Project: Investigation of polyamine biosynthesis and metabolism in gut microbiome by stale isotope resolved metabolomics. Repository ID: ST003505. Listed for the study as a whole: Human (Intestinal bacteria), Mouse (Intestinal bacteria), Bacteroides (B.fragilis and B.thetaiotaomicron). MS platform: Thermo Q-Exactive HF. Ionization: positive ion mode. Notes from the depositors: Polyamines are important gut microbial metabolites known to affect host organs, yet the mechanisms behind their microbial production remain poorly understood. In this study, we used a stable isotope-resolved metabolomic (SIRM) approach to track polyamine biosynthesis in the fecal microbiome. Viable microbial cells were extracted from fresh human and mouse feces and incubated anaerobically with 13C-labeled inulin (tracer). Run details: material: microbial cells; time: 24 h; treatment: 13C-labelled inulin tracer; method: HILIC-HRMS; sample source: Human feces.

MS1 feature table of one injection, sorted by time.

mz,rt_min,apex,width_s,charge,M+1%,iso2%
74.0971,20.58,2.5e6,3,-,-,-
78.9563,20.59,7.7e5,3,-,-,-
73.0655,20.60,1.7e6,10,-,-,-
101.0601,20.60,5.5e5,4,-,-,-
74.0971,20.60,2.2e6,5,-,-,-
96.9281,20.60,1.0e6,8,-,-,-
89.1078,20.60,4.2e5,6,1,5,-
178.8732,20.61,1.9e6,13,-,-,-
232.8414,20.61,7.2e5,12,-,-,-
78.9563,20.61,6.7e5,2,-,-,-
276.8313,20.61,5.8e5,11,1,4,29
314.7869,20.61,4.9e5,11,-,-,-
138.9193,20.61,3.6e5,15,-,-,-
298.8132,20.61,3.3e5,17,-,-,-
376.7873,20.61,2.7e5,12,-,-,-
234.8395,20.61,2.2e5,11,-,-,-
317.1146,20.61,2.0e5,23,-,-,-
136.0214,20.61,1.0e6,4,-,-,-
73.0655,20.65,1.8e6,2,-,-,-
74.0607,20.65,2.3e6,4,-,-,-
78.9563,20.65,6.7e5,6,-,-,-
73.0655,20.67,1.5e6,3,-,-,-
74.0607,20.70,2.2e6,3,-,-,-
80.0501,20.70,1.7e6,10,-,-,-
96.9281,20.70,9.8e5,8,-,-,-
60.0452,20.70,6.3e5,4,-,-,-
101.0601,20.70,5.2e5,2,-,-,-
171.1490,20.72,1.2e6,40,-,-,-
136.0215,20.72,1.2e6,4,-,-,-
371.1007,20.72,9.2e5,43,-,-,-
139.1116,20.72,7.2e5,38,-,-,-
391.2837,20.72,5.7e5,46,-,-,-
145.1222,20.72,3.5e5,25,-,-,-
150.0266,20.72,2.8e5,48,-,-,-
388.1272,20.72,2.4e5,13,1,29,-
60.0452,20.75,5.5e5,2,-,-,-
78.9563,20.75,4.6e5,1,-,-,-
74.0607,20.77,1.9e6,4,-,-,-
78.9563,20.77,4.3e5,2,-,-,-
73.0655,20.78,1.6e6,2,-,-,-
101.0601,20.79,3.3e5,2,-,-,-
60.0452,20.80,7.5e5,3,1,4,-
101.0601,20.80,5.9e5,7,-,-,-
104.0709,20.80,2.5e5,4,-,-,-
74.0971,20.80,2.5e6,1,-,-,-
136.0215,20.80,1.0e6,3,-,-,-
89.1078,20.80,4.4e5,9,-,-,-
78.9563,20.81,4.6e5,2,-,-,-
74.0607,20.82,2.6e6,3,-,-,-
136.0214,20.84,9.4e5,2,-,-,-
74.0971,20.84,2.6e6,3,-,-,-
94.9300,20.84,2.4e6,4,-,-,-
73.0655,20.84,1.8e6,2,-,-,-
89.1078,20.84,4.4e5,4,-,-,-
78.9563,20.84,4.1e5,1,-,-,-
136.0215,20.85,1.1e6,3,-,-,-
74.0971,20.89,2.2e6,1,-,-,-
103.1313,20.92,2.9e6,11,1,3,-
73.0655,20.92,2.7e6,7,1,4,-
80.0501,20.92,2.4e6,7,1,5,-
133.0859,20.92,1.8e6,11,1,7,-
136.0214,20.92,1.3e6,4,-,-,-
60.0452,20.92,9.0e5,5,-,-,-
101.0601,20.92,8.3e5,7,1,4,-
278.2686,20.92,6.1e5,11,-,-,-
89.1078,20.92,5.8e5,3,1,5,3
88.0762,20.92,4.8e5,11,1,4,-
145.1222,20.92,4.3e5,9,-,-,-
78.9563,20.92,4.3e5,6,-,-,-
158.1650,20.92,3.9e5,8,-,-,-
104.0708,20.92,3.9e5,3,-,-,-
143.1066,20.92,3.1e5,44,-,-,-
99.0808,20.92,3.0e5,11,-,-,-
79.0218,20.92,2.7e5,11,-,-,-
119.1067,20.92,2.1e5,4,-,-,-
116.0707,20.92,2.0e5,7,-,-,-
136.0214,20.97,1.1e6,3,-,-,-
158.1651,20.97,3.7e5,3,-,-,-
143.1065,20.97,2.2e5,5,-,-,-
194.0844,20.97,2.1e5,7,1,14,-
74.0971,20.98,1.9e6,3,-,-,-
101.0601,20.99,4.7e5,3,-,-,-
60.0452,21.00,5.9e5,2,-,-,-
89.1078,21.00,3.6e5,4,-,-,-
114.0915,21.72,7.9e5,3,-,-,-
133.0859,21.72,4.4e5,3,-,-,-
